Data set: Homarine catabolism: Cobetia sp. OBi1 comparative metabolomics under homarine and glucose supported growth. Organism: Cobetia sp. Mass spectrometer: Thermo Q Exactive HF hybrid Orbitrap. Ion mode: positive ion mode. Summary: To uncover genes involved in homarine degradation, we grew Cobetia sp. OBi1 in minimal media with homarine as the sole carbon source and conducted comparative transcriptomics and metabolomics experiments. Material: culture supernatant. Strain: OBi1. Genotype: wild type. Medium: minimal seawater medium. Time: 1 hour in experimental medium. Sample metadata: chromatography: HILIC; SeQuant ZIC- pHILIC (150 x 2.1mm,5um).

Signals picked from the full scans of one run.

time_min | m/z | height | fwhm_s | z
21.77 | 273.127 | 2.0e4 | 16 | -
21.77 | 232.912 | 1.8e4 | 16 | -
21.78 | 116.002 | 6.7e4 | 99 | -
21.78 | 100.025 | 4.6e4 | 89 | -
21.78 | 227.382 | 1.9e4 | 28 | -
21.80 | 188.942 | 2.5e4 | 24 | -
21.80 | 103.051 | 1.7e4 | 20 | -
21.82 | 229.200 | 4.6e4 | 99 | -
21.82 | 103.087 | 4.3e4 | 26 | -
21.82 | 362.898 | 3.4e4 | 25 | -
21.82 | 313.997 | 2.2e4 | 9 | -
21.82 | 182.078 | 2.1e4 | 51 | -
21.82 | 227.212 | 2.0e4 | 29 | -
21.82 | 312.041 | 1.9e4 | 29 | -
21.82 | 117.103 | 1.8e4 | 17 | -
21.82 | 339.028 | 1.8e4 | 67 | -
21.83 | 174.001 | 2.6e4 | 88 | -
21.83 | 214.940 | 1.7e4 | 48 | -
21.85 | 136.062 | 2.7e4 | 74 | -
21.86 | 234.918 | 6.7e4 | 185 | -
21.86 | 140.972 | 5.1e4 | 113 | -
21.86 | 305.919 | 2.0e4 | 27 | -
21.86 | 297.050 | 1.9e4 | 84 | -
21.86 | 85.052 | 1.9e4 | 11 | -
21.86 | 142.948 | 1.8e4 | 52 | -
21.88 | 170.926 | 2.5e4 | 54 | -
21.88 | 187.127 | 2.0e4 | 37 | -
21.89 | 296.927 | 7.8e4 | 103 | -
21.89 | 284.867 | 2.4e4 | 43 | -
21.91 | 215.974 | 2.9e4 | 62 | -
21.91 | 300.924 | 2.4e4 | 8 | -
21.91 | 123.117 | 1.9e4 | 19 | -
21.91 | 242.915 | 1.9e4 | 16 | -
21.91 | 316.189 | 1.8e4 | 8 | -
21.94 | 359.922 | 1.8e4 | 6 | -
